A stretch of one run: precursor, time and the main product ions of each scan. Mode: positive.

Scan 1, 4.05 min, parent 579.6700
dominant (above 50% of base peak): 89.0583, 133.0865, 177.1124. major (15-50%): 102.0686, 124.0813, 134.0862, 155.1004, 221.1376, 243.1552. minor (4-15%): 87.0426.

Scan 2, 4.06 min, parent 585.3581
dominant (above 50% of base peak): 89.0592, 133.0852. major (15-50%): 124.0803, 155.0976, 166.0900, 177.1121, 188.1011, 199.1246, 210.1183, 221.1374.

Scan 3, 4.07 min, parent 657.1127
dominant (above 50% of base peak): 657.1096. major (15-50%): 100.1120, 532.0985. minor (4-15%): 531.1093, 533.1078. trace (below 4%): 89.0607, 177.1129, 272.9434, 654.3531, 655.3011.

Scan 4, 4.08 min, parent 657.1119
dominant (above 50% of base peak): 657.1123. major (15-50%): 100.1117, 532.0953. minor (4-15%): 101.1135, 531.1134, 533.0986. trace (below 4%): 239.1223, 246.9297, 357.0448, 534.0974.

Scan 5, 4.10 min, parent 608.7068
dominant (above 50% of base peak): 89.0592, 133.0856. major (15-50%): 87.0425, 102.0639, 155.1030, 177.1124, 180.1015, 199.1290, 221.1388, 243.1539.

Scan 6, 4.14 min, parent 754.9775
dominant (above 50% of base peak): 372.8211, 754.9797. major (15-50%): 629.9599. minor (4-15%): 373.8240. trace (below 4%): 217.9224, 398.8324, 601.9346, 628.9725, 630.9683.

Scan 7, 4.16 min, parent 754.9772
dominant (above 50% of base peak): 372.8206, 754.9798. minor (4-15%): 187.0742, 217.9199, 245.9193, 373.8308, 628.9781, 629.9598, 630.9864, 736.9688.

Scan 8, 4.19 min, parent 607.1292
dominant (above 50% of base peak): 607.1289. major (15-50%): 100.1104. minor (4-15%): 180.1005, 265.1667, 303.1680, 484.2531, 605.2906. trace (below 4%): 89.0565, 272.9383, 605.4064.

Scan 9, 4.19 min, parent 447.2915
dominant (above 50% of base peak): 447.2971. minor (4-15%): 107.0851, 181.1127, 231.0321, 247.0080, 304.0076, 401.0243, 403.1114, 428.1432, 428.3084.

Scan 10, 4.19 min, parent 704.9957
dominant (above 50% of base peak): 372.8228, 704.9985. major (15-50%): 89.0578. minor (4-15%): 133.0845, 221.1351, 232.1313, 244.0923, 427.1969, 502.3316, 672.5793.

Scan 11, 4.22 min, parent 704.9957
dominant (above 50% of base peak): 372.8213, 704.9952. major (15-50%): 187.0761. minor (4-15%): 89.0580, 124.0783, 133.0847, 344.8192, 373.8368, 374.8289, 626.3718.

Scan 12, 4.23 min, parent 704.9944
dominant (above 50% of base peak): 372.8193, 704.9930. major (15-50%): 89.0589, 373.8309. minor (4-15%): 216.1038, 217.9255, 225.0517, 263.0097, 549.2260, 633.9074.

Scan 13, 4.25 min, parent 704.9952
dominant (above 50% of base peak): 372.8215, 704.9960. minor (4-15%): 216.1110, 244.0911, 340.1346, 422.0202, 468.2213, 515.9859, 563.2679, 681.0883.

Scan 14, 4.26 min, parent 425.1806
dominant (above 50% of base peak): 425.1751. major (15-50%): 117.0906. minor (4-15%): 175.1314, 195.1209, 252.9563, 268.7039, 305.1281, 365.1639, 382.0093, 397.1204.

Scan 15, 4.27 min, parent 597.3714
dominant (above 50% of base peak): 89.0582, 133.0848, 177.1147. major (15-50%): 87.0427, 144.0764, 155.0993, 221.1402. minor (4-15%): 80.0540, 243.1576, 590.4429.

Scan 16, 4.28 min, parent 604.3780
dominant (above 50% of base peak): 100.1120. major (15-50%): 102.0671, 133.0851. minor (4-15%): 144.0778, 166.0915, 177.1159, 190.1230, 210.1156, 393.2148, 486.8873.

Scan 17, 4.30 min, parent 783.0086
dominant (above 50% of base peak): 100.1116, 783.0082. major (15-50%): 657.9991. minor (4-15%): 372.8228, 657.0165, 658.9979. trace (below 4%): 101.1161, 218.1063, 708.9556, 780.4730.

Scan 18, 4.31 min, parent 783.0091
dominant (above 50% of base peak): 783.0093. major (15-50%): 100.1115, 657.9927. minor (4-15%): 657.0104, 658.9981. trace (below 4%): 101.1145, 372.8219, 398.8346, 489.9383, 660.0005.

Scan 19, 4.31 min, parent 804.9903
dominant (above 50% of base peak): 100.1118, 804.9933. minor (4-15%): 101.1148. trace (below 4%): 395.2580, 427.1101, 697.0986, 733.9175, 784.0357, 784.9918, 801.9881.

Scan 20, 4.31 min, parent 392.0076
dominant (above 50% of base peak): 126.0216. minor (4-15%): 100.1127, 127.0291, 128.0207, 131.0470, 149.0954, 166.1085, 186.9561, 355.2596, 358.0049.

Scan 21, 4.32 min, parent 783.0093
dominant (above 50% of base peak): 783.0094. major (15-50%): 100.1116, 657.9938. minor (4-15%): 658.9957. trace (below 4%): 101.1143, 372.8209, 398.8382, 657.0096, 660.0023.

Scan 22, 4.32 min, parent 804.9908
dominant (above 50% of base peak): 100.1115, 804.9915. minor (4-15%): 101.1147, 784.0167. trace (below 4%): 193.9831, 301.1509, 484.5843, 674.8947.

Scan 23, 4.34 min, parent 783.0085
dominant (above 50% of base peak): 783.0089. major (15-50%): 100.1115, 657.9945. minor (4-15%): 659.0001. trace (below 4%): 89.0597, 101.1135, 372.8204, 398.8364, 657.0112, 660.0015.

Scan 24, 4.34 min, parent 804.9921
dominant (above 50% of base peak): 100.1113, 804.9913. minor (4-15%): 101.1142, 784.0193. trace (below 4%): 232.1205, 298.9514, 666.2127, 759.3073, 797.2669, 801.9988.

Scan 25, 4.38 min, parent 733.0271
dominant (above 50% of base peak): 100.1120, 733.0291. minor (4-15%): 101.1165, 124.0823, 133.0843, 221.1385, 372.8207, 558.4525, 625.3325, 633.3958.

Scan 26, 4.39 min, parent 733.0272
dominant (above 50% of base peak): 100.1111, 733.0250. minor (4-15%): 101.1147, 133.0842. trace (below 4%): 243.1496, 245.9161, 265.1659, 398.8409, 468.2827, 731.3907.

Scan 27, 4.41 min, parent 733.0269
dominant (above 50% of base peak): 733.0269. major (15-50%): 100.1118. trace (below 4%): 86.0935, 101.1143, 133.0823, 177.1091, 221.1443, 372.8249, 398.8348, 549.8038.

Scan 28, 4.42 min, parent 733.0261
dominant (above 50% of base peak): 733.0248. major (15-50%): 100.1113. minor (4-15%): 398.8376. trace (below 4%): 101.1127, 113.0630, 343.8853, 372.8282, 591.3800, 610.1408, 620.1953.

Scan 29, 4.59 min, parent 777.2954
dominant (above 50% of base peak): 777.2955. minor (4-15%): 114.0589, 133.0862, 155.0650, 158.0664, 193.0494, 384.1669, 650.0732, 756.3434, 768.8309.

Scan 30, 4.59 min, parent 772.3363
dominant (above 50% of base peak): 385.0925. major (15-50%): 133.0855, 341.0717, 386.1062, 429.1159, 628.0821, 755.2999, 755.3649. minor (4-15%): 669.8628, 672.0495.

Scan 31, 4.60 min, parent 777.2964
dominant (above 50% of base peak): 777.2965. minor (4-15%): 233.7872, 299.1325, 387.1082, 460.2542, 539.1833, 549.8608, 557.2964, 617.0394, 773.3392.

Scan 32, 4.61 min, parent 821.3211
dominant (above 50% of base peak): 821.3176. major (15-50%): 386.0920. minor (4-15%): 194.0467, 215.0302, 281.1644, 354.0916, 385.0917, 564.9639, 818.3665, 819.3759.

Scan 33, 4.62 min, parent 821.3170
dominant (above 50% of base peak): 821.3203. major (15-50%): 133.0855, 237.0728. minor (4-15%): 131.0836, 147.0791, 167.1022, 229.1396, 625.7836, 818.3015, 819.4923.

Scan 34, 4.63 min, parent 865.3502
dominant (above 50% of base peak): 865.3466. major (15-50%): 430.1211. minor (4-15%): 309.1262, 385.0882, 386.0866, 486.1699, 572.3385, 788.9607, 793.4512, 862.3824.

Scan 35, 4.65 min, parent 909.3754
dominant (above 50% of base peak): 909.3682. major (15-50%): 905.4231, 906.4207. minor (4-15%): 133.0865, 359.0694, 429.1139, 572.3485, 674.1982, 799.6013, 906.9640.

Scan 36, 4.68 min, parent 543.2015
dominant (above 50% of base peak): 543.1949. major (15-50%): 320.1072, 379.1216, 409.1396, 424.1454, 541.2215. minor (4-15%): 142.9386, 177.1117, 361.1039, 408.1260.

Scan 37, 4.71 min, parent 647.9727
dominant (above 50% of base peak): 372.8196, 647.9700. major (15-50%): 89.0589. minor (4-15%): 133.0848, 161.1266, 183.1364, 210.1155, 221.1433, 230.1541, 373.8257.

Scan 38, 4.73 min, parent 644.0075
dominant (above 50% of base peak): 372.8212, 644.0096. major (15-50%): 133.0855, 183.1409, 212.7812, 217.9247, 256.9768, 506.2629, 507.2740, 528.0349.

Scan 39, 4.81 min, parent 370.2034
dominant (above 50% of base peak): 370.2079. minor (4-15%): 119.0854, 120.0861, 132.0122, 283.0767, 310.1838, 311.1530, 311.1819, 324.1935, 349.0068.

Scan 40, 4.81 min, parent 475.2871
dominant (above 50% of base peak): 475.2911. minor (4-15%): 133.0898, 187.1142, 213.1807, 281.2363, 283.0888, 429.2874, 454.2934, 473.2609, 473.3223.

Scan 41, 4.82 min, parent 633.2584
dominant (above 50% of base peak): 299.1387, 633.2513. major (15-50%): 159.0066, 241.0966, 256.9790, 273.1289, 301.1488, 375.9616, 427.1512, 509.1665.

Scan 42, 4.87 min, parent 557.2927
dominant (above 50% of base peak): 557.2933. major (15-50%): 117.0894, 175.1425, 555.3159. minor (4-15%): 85.0578, 131.0718, 206.1329, 209.0990, 291.2189, 555.6623.

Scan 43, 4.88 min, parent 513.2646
dominant (above 50% of base peak): 513.2671. major (15-50%): 361.2026. minor (4-15%): 124.0804, 171.1361, 177.0193, 186.9724, 287.1358, 417.3231, 427.2426, 510.0467.

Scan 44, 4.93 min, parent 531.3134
dominant (above 50% of base peak): 531.3090. minor (4-15%): 85.0276, 122.0243, 137.0582, 273.2035, 346.0807, 406.1045, 429.2339, 430.2464, 529.2642.

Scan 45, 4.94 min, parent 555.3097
dominant (above 50% of base peak): 555.3114. minor (4-15%): 85.0287, 131.0911, 173.1127, 233.0768, 333.2035, 495.2519, 509.8638, 520.3633, 553.3047.

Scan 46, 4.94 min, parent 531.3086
dominant (above 50% of base peak): 531.3119. minor (4-15%): 95.0854, 199.1541, 211.1280, 303.1042, 309.2050, 310.2090, 338.2228, 467.2243, 494.2722.

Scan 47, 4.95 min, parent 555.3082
dominant (above 50% of base peak): 555.3120. major (15-50%): 119.0840, 135.1196, 260.0971, 333.2087. minor (4-15%): 85.0295, 130.0507, 189.1676, 232.0876, 394.2921.

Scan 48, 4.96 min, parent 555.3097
dominant (above 50% of base peak): 555.3085. minor (4-15%): 151.1141, 161.1311, 183.0652, 191.1302, 265.1435, 349.2712, 367.6928, 392.2693, 549.0132.

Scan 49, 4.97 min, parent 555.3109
dominant (above 50% of base peak): 555.3091. minor (4-15%): 144.1018, 161.1328, 177.1106, 215.1283, 290.9977, 373.2088, 488.3068, 534.2718, 553.2211.

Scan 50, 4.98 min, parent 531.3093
dominant (above 50% of base peak): 531.3121. major (15-50%): 85.0284, 130.0477. minor (4-15%): 121.0733, 125.0809, 180.0114, 207.1734, 214.1632, 221.8707, 309.2115.

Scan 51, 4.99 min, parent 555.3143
dominant (above 50% of base peak): 555.3090. minor (4-15%): 131.0835, 133.0819, 144.1011, 215.0392, 333.2146, 337.8307, 490.8383, 553.1971, 553.3334.

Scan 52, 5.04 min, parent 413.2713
dominant (above 50% of base peak): 116.9215, 173.1310, 213.1644, 293.2076, 305.2249, 372.8998, 411.2041. major (15-50%): 95.0850, 147.1155, 299.1457.

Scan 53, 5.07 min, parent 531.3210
dominant (above 50% of base peak): 85.0276, 125.0024, 132.0151, 223.1558, 309.2064, 310.2236, 421.1527, 457.2416, 482.0777, 505.1212.

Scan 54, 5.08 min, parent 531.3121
dominant (above 50% of base peak): 531.3092. minor (4-15%): 85.0299, 117.9981, 159.1223, 171.0863, 195.1170, 229.1591, 309.2135, 430.1206, 517.1461.

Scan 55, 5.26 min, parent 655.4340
dominant (above 50% of base peak): 325.2523, 371.2589, 389.2675. major (15-50%): 147.1189, 353.2469, 372.2616, 390.2698, 655.4370. minor (4-15%): 98.9812, 357.1390.

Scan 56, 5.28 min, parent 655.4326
dominant (above 50% of base peak): 325.2527, 371.2621, 389.2731. major (15-50%): 98.9834, 147.1199, 343.1358, 357.1448, 390.2728, 653.2724, 655.4372.

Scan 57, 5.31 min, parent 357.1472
dominant (above 50% of base peak): 357.1451. major (15-50%): 332.1980. minor (4-15%): 95.0859, 203.1800, 290.1183, 314.1894, 317.1050, 320.3228, 339.1930, 341.2607.

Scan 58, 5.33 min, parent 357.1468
dominant (above 50% of base peak): 357.1460. minor (4-15%): 91.0540, 144.1103, 195.1104, 314.1822, 315.1444, 320.2650, 332.8223, 335.0163, 340.2354.

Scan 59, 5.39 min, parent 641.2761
dominant (above 50% of base peak): 641.2786. major (15-50%): 581.2570, 582.2595, 639.2942. minor (4-15%): 143.0817, 199.1391, 200.1510, 461.2222, 519.2643, 579.2751.

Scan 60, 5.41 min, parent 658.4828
dominant (above 50% of base peak): 117.0906, 175.1332. major (15-50%): 118.0931, 233.1698. minor (4-15%): 89.0594, 133.0845, 291.2192, 655.3258, 655.7838, 656.3340.

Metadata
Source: Homo sapiens
Mass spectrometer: maXis
Study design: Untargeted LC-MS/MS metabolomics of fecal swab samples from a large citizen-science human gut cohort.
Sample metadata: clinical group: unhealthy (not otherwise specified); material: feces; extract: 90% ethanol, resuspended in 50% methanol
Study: AmericanGut3K dataset
Tags: Fecal
